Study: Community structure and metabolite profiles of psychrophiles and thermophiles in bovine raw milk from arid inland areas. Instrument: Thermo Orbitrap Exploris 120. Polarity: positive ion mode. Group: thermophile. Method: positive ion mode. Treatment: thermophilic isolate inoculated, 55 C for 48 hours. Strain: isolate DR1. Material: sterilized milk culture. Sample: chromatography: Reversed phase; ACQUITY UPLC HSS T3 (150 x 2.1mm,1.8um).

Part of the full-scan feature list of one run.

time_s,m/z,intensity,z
70,306.159,6.9e4,-
70,221.170,1.1e5,2
70,342.015,8.7e4,-
70,312.131,7.4e4,-
70,258.171,5.4e4,-
70,244.192,6.3e4,-
71,149.024,3.7e5,-
71,198.053,2.1e5,-
71,226.084,2.0e5,1
71,153.998,1.4e5,-
71,203.008,1.7e5,-
71,101.509,9.5e4,-
71,111.020,6.4e5,-
71,100.076,7.2e4,-
72,115.964,2.0e5,-
72,130.050,1.4e5,-
72,154.967,1.5e5,-
72,113.017,5.4e4,-
73,301.025,1.5e5,1
73,258.007,1.4e5,-
73,284.010,1.4e5,-
73,298.025,6.6e4,1
73,265.140,4.6e5,1
73,172.033,3.0e5,2
73,256.999,2.1e5,-
73,164.047,1.5e5,2
73,275.010,7.6e4,-
73,342.052,7.4e4,1
73,144.048,7.3e4,-
73,173.033,7.2e4,-
73,154.050,6.7e4,-
73,293.172,6.0e4,-
73,117.960,9.3e4,-
73,235.145,9.2e4,-
73,348.039,7.5e4,-
74,116.017,2.5e5,1
74,127.039,1.9e5,1
74,208.101,6.9e4,-
74,115.964,1.9e5,-
74,217.957,8.8e4,-
74,293.162,7.5e4,-
74,206.085,7.2e4,-
74,232.981,2.5e5,-
75,116.017,3.6e5,-
77,125.987,1.7e5,-
77,240.181,8.0e4,-
77,346.223,6.2e4,-
77,217.105,5.7e5,1
78,128.951,1.3e5,-
78,103.054,6.8e4,-
78,149.060,7.3e4,-
79,112.018,2.9e5,-
79,265.197,9.6e4,-
79,184.961,7.7e4,-
79,111.522,7.0e4,-
79,130.008,1.7e5,-
79,128.951,1.5e5,-
80,156.966,2.4e5,-
80,163.941,7.1e4,-
81,102.013,6.3e4,-
81,485.360,4.2e5,1
81,521.336,2.5e5,1
81,114.967,5.7e4,-
82,220.119,2.2e5,1
82,130.967,5.7e5,-
82,125.987,1.8e5,-
82,117.935,6.7e4,-
82,171.993,4.2e5,-
83,394.135,6.8e4,-
84,187.094,1.5e5,-
84,165.113,5.6e4,-
84,148.977,4.9e5,-
84,115.964,1.9e5,-
84,159.962,7.2e4,-
85,176.972,6.3e5,-
85,199.988,3.5e5,-
85,124.087,1.0e5,-
85,251.140,9.0e4,1
86,128.951,1.2e5,-
87,235.145,2.0e5,1
87,110.522,8.0e4,-
87,122.009,2.9e5,-
87,284.063,2.4e5,1
87,336.974,6.0e4,-
87,306.045,2.6e5,1
88,282.047,1.3e5,-
89,115.964,1.8e5,-
89,127.039,1.7e5,-
89,258.171,2.8e5,1
91,114.966,5.7e4,-
91,115.964,1.6e5,-
93,296.136,8.0e4,1
93,115.964,1.6e5,-
93,347.227,6.5e4,-
95,346.223,3.4e5,-
95,124.087,1.2e5,-
95,115.964,1.5e5,-
97,149.024,3.4e5,-
97,115.964,1.6e5,-
98,114.966,5.9e4,-
